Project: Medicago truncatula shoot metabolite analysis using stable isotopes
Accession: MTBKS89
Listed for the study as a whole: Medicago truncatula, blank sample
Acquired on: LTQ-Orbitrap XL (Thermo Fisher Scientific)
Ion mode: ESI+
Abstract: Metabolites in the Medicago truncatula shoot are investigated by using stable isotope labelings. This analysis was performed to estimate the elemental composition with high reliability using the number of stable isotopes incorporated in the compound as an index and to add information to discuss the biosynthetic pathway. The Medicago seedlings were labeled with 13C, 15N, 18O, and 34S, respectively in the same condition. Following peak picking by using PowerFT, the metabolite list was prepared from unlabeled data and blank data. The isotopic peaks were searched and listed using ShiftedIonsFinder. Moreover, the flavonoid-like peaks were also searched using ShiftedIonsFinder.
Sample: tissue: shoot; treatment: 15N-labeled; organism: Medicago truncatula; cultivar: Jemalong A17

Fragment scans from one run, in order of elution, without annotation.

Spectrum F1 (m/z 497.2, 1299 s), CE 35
- INTENSE (50-100%): 453.3
- MODERATE (10-50%): 289.2 411.3
- FAINT (0-10%): 245.1 249.3 271.2 435.4 479.3

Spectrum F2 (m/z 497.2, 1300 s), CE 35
- INTENSE (50-100%): 453.3
- MODERATE (10-50%): 289.2 411.4
- FAINT (0-10%): 245.2 249.2 271.1 393.3 435.3 479.4

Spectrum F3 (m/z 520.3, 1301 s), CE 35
- INTENSE (50-100%): 209.2
- MODERATE (10-50%): 191.2 227.2 439.2 457.1 475.2
- FAINT (0-10%): 151.2 167.3 173.2 175.2 231.1 335.2 393.4 394.3 421.1 476.3 501.3 502.2

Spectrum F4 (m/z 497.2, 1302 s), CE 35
- INTENSE (50-100%): 453.3
- FAINT (0-10%): 245.1 271.1 289.2 393.4 411.3 435.3 479.4

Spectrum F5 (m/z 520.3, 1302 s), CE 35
- INTENSE (50-100%): 209.1
- MODERATE (10-50%): 173.1 191.2 227.2 457.2 475.3
- FAINT (0-10%): 151.2 167.1 175.2 231.0 377.2 393.3 394.3 421.3 439.2 476.3 501.4 502.3

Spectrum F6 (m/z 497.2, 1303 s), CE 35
- INTENSE (50-100%): 453.3
- FAINT (0-10%): 245.2 249.3 271.1 289.2 393.3 411.3 435.4 479.3

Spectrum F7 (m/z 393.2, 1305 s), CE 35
- INTENSE (50-100%): 248.9 374.9
- MODERATE (10-50%): 231.2 339.1 357.0 361.3 374.3
- FAINT (0-10%): 127.0 149.1 150.1 230.5 311.2 312.4 317.5 329.2 331.1 347.2 348.1 349.4 360.4 383.9

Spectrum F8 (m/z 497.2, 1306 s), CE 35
- INTENSE (50-100%): 453.3
- FAINT (0-10%): 245.2 249.3 271.1 289.2 393.4 411.4 435.3 479.4

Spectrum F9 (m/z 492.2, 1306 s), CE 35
- INTENSE (50-100%): 475.3
- MODERATE (10-50%): 209.1 210.3 277.3 313.3 449.0 457.3 461.3 483.7
- FAINT (0-10%): 171.1 172.3 294.4 295.2 331.4 347.4 407.1 430.4 431.2 433.2 439.3 440.3 443.0 447.0 455.6 458.2 463.0 476.4 484.6

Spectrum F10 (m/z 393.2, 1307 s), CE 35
- INTENSE (50-100%): 249.0 374.8
- MODERATE (10-50%): 231.0 357.0
- FAINT (0-10%): 127.0 149.0 278.9 331.1 339.2 347.1 373.4 374.2

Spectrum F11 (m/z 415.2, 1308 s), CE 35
- INTENSE (50-100%): 287.1 371.2
- MODERATE (10-50%): 243.1
- FAINT (0-10%): 227.1 329.3 353.3

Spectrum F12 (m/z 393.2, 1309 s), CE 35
- INTENSE (50-100%): 248.9 374.9
- MODERATE (10-50%): 231.1 357.2 374.0
- FAINT (0-10%): 127.0 149.1 266.8 339.2 356.5

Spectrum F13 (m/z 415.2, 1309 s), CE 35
- INTENSE (50-100%): 287.1 371.3
- MODERATE (10-50%): 243.1
- FAINT (0-10%): 227.1 329.3

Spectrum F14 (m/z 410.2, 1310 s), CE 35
- INTENSE (50-100%): 393.0
- MODERATE (10-50%): 366.3 378.1 391.5 392.2 394.1 401.2
- FAINT (0-10%): 127.1 203.1 231.2 239.1 244.8 249.1 281.5 334.2 346.2 347.3 348.2 350.1 357.1 360.2 363.9 365.0 374.2 375.1 385.2 388.4 389.7

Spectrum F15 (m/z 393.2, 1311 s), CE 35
- INTENSE (50-100%): 249.0 374.9
- MODERATE (10-50%): 230.9 357.2 374.3
- FAINT (0-10%): 127.0 149.1 150.2 267.0 339.3 356.6

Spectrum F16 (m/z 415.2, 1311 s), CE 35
- INTENSE (50-100%): 287.2 371.2
- MODERATE (10-50%): 243.2
- FAINT (0-10%): 227.2 289.2 329.3 353.2

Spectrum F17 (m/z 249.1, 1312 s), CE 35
- INTENSE (50-100%): 231.0
- MODERATE (10-50%): 127.0 221.2
- FAINT (0-10%): 124.1 145.1 165.2 171.2 173.2 175.1 187.2 189.1 191.2 192.2 193.2 203.2 204.2 205.2 207.2 212.1 213.3 217.5 219.2 220.5 226.9 232.0 233.3 234.2 240.3

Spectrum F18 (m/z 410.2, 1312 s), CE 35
- INTENSE (50-100%): 392.2 393.0
- MODERATE (10-50%): 289.3 347.1 365.3 374.2 375.1 378.1 379.2 394.1 401.0
- FAINT (0-10%): 127.1 156.0 246.8 249.0 253.2 279.0 324.1 329.5 334.2 346.4 349.5 351.3 360.3 366.3 386.9 397.0 401.7

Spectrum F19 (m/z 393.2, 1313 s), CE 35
- INTENSE (50-100%): 248.9 374.9
- MODERATE (10-50%): 149.0 231.0 357.1 374.2
- FAINT (0-10%): 127.1 150.1 167.0 260.4 261.5 266.7 279.1 280.0 311.0 329.2 331.2 339.2 347.2 348.3 356.5 360.3 361.2 373.4

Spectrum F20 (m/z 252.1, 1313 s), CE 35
- INTENSE (50-100%): 104.0 234.1
- FAINT (0-10%): 85.9 131.1 192.2

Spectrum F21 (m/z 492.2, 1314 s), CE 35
- INTENSE (50-100%): 209.2
- MODERATE (10-50%): 227.1 334.1 457.1 460.2 473.4 474.3 475.1
- FAINT (0-10%): 167.2 171.1 173.2 175.2 191.2 335.0 345.4 380.4 421.3 429.0 432.2 439.1 442.2 446.2 447.1 448.3 456.4 476.8 482.9 483.5

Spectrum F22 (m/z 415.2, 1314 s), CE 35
- INTENSE (50-100%): 287.1 371.2
- MODERATE (10-50%): 243.0
- FAINT (0-10%): 227.1 271.0 289.2 329.3 353.3 397.2 405.9

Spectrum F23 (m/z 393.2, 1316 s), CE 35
- INTENSE (50-100%): 361.2 375.1
- MODERATE (10-50%): 149.1 167.1 230.9 249.1 295.1 313.2 328.3 329.2 347.1 360.2 374.3 384.3
- FAINT (0-10%): 144.0 150.2 151.2 247.2 280.2 312.6 339.3 343.4 346.0 349.1 356.5 357.4 373.6 376.3

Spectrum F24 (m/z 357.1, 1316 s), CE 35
- INTENSE (50-100%): 313.2
- MODERATE (10-50%): 250.2
- FAINT (0-10%): 271.2 287.3 295.2 338.6 339.4

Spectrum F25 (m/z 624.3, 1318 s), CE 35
- INTENSE (50-100%): 209.2 439.1 457.2 606.3
- MODERATE (10-50%): 191.2 271.1 272.1 327.2 345.0 363.0 380.9 421.3 448.3 456.6 474.5 475.2 571.2 580.2 589.0 605.4
- FAINT (0-10%): 227.1 231.1 341.1 353.1 395.3 447.2 562.6 592.3

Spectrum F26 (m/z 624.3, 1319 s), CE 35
- INTENSE (50-100%): 439.1 457.0
- MODERATE (10-50%): 191.2 209.2 227.1 345.2 381.0 421.3 456.3 475.0 589.0
- FAINT (0-10%): 231.1 271.1 275.1 323.4 327.2 341.2 353.2 362.9 395.1 403.0 447.1 553.3 571.1 580.7 605.4 606.3 607.3

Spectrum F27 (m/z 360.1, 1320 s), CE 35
- INTENSE (50-100%): 189.0 203.2 230.8 248.1 266.1 307.0 325.0
- MODERATE (10-50%): 104.9 127.0 145.1 161.1 185.1 249.0 289.2 342.2
- FAINT (0-10%): 108.1 212.2 221.2 288.6 341.3 351.1

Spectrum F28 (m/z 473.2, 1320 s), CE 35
- INTENSE (50-100%): 207.2 311.2
- MODERATE (10-50%): 225.2 249.2 411.3 413.4 455.2
- FAINT (0-10%): 149.2 161.3 189.2 203.1 224.6 231.1 293.3 325.3 353.4 383.3 412.7 427.1 429.3 437.2 441.3 453.5 454.3 457.0 464.5

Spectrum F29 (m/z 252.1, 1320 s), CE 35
- INTENSE (50-100%): 135.0 235.0
- FAINT (0-10%): 89.0 104.0 105.0 117.0 134.3 207.1

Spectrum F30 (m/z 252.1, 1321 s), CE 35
- INTENSE (50-100%): 134.1 135.0 234.2 235.1
- MODERATE (10-50%): 103.9
- FAINT (0-10%): 86.0 88.0 89.0 105.0 116.0 117.0 206.3 207.1

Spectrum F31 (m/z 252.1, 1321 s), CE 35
- INTENSE (50-100%): 135.0 235.1
- FAINT (0-10%): 89.1 117.0 134.2 207.1

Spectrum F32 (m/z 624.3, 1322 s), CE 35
- INTENSE (50-100%): 439.2 456.9
- MODERATE (10-50%): 191.1 209.2 327.2 345.1 381.0 421.3 438.5 474.6 571.1 588.9 605.8 606.4
- FAINT (0-10%): 227.1 271.2 272.1 341.3 353.2 363.0 448.2 525.6 534.9 561.3 579.6 580.4 592.3 615.0

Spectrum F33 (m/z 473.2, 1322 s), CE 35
- INTENSE (50-100%): 311.3
- MODERATE (10-50%): 207.2 411.2 455.3
- FAINT (0-10%): 203.1 225.3 249.2 293.2 353.3 413.3 427.2 429.3 454.5

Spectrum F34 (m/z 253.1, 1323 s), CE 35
- INTENSE (50-100%): 134.1 135.0 234.1 235.1
- MODERATE (10-50%): 236.2
- FAINT (0-10%): 88.0 89.0 104.0 116.0 117.1 136.1 207.1

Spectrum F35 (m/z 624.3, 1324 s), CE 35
- INTENSE (50-100%): 209.1 439.0 457.0 580.2 606.2
- MODERATE (10-50%): 191.2 227.2 271.2 272.2 323.2 327.2 345.2 362.9 381.0 421.2 561.4 571.3 576.4 578.3 579.1 588.5 589.3 591.3 592.3
- FAINT (0-10%): 353.2 462.2 475.1 570.6

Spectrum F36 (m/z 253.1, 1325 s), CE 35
- INTENSE (50-100%): 134.1 135.0 234.1 235.1
- MODERATE (10-50%): 236.2
- FAINT (0-10%): 88.0 89.0 116.1 117.1 136.0 206.0 207.1

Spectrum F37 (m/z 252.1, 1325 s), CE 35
- INTENSE (50-100%): 134.1 234.1
- FAINT (0-10%): 88.0 104.1 116.1 206.1

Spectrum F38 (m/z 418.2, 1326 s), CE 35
- INTENSE (50-100%): 382.7
- MODERATE (10-50%): 221.2 256.2 381.8 400.6
- FAINT (0-10%): 255.2 337.3 355.3 373.4 374.4 399.6

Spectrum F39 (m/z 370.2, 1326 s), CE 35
- INTENSE (50-100%): 163.1
- FAINT (0-10%): 325.1 352.0

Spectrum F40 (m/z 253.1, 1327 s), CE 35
- INTENSE (50-100%): 134.1 135.0 234.1 235.1
- MODERATE (10-50%): 236.1
- FAINT (0-10%): 88.0 89.0 116.0 117.0 136.1 206.2 207.2

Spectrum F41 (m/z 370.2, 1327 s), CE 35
- INTENSE (50-100%): 163.2
- FAINT (0-10%): 207.1 208.1

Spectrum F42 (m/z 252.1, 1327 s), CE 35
- INTENSE (50-100%): 134.0 234.1
- FAINT (0-10%): 88.1 116.0 206.0

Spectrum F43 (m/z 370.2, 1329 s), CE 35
- INTENSE (50-100%): 163.1
- MODERATE (10-50%): 207.1
- FAINT (0-10%): 164.2 185.1 203.0 208.2 307.2 323.2 324.1 325.2 351.1 352.2 353.4

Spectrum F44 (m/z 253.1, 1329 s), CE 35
- INTENSE (50-100%): 135.0 235.1
- FAINT (0-10%): 89.0 117.1 134.3 207.2

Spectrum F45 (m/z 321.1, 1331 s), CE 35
- INTENSE (50-100%): 182.0
- MODERATE (10-50%): 303.0
- FAINT (0-10%): 183.1 302.0 304.2

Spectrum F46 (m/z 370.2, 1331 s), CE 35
- INTENSE (50-100%): 163.2
- MODERATE (10-50%): 207.2
- FAINT (0-10%): 185.0 208.2 324.4 325.2 352.2 361.2

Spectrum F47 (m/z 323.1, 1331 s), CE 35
- INTENSE (50-100%): 183.1
- MODERATE (10-50%): 182.2 304.8
- FAINT (0-10%): 165.1 184.1 303.6

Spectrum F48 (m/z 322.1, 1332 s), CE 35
- INTENSE (50-100%): 182.1 183.2 304.0
- MODERATE (10-50%): 303.1 305.1
- FAINT (0-10%): 164.2 165.2 276.0

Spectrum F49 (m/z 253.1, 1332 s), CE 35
- INTENSE (50-100%): 135.0 235.1
- FAINT (0-10%): 88.9 117.1 134.0 207.1 224.2

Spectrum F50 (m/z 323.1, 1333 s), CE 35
- INTENSE (50-100%): 183.1 304.8
- MODERATE (10-50%): 182.4
- FAINT (0-10%): 184.1

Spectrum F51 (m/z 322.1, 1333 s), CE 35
- INTENSE (50-100%): 182.1 183.1 304.0
- MODERATE (10-50%): 303.0
- FAINT (0-10%): 164.2 305.1
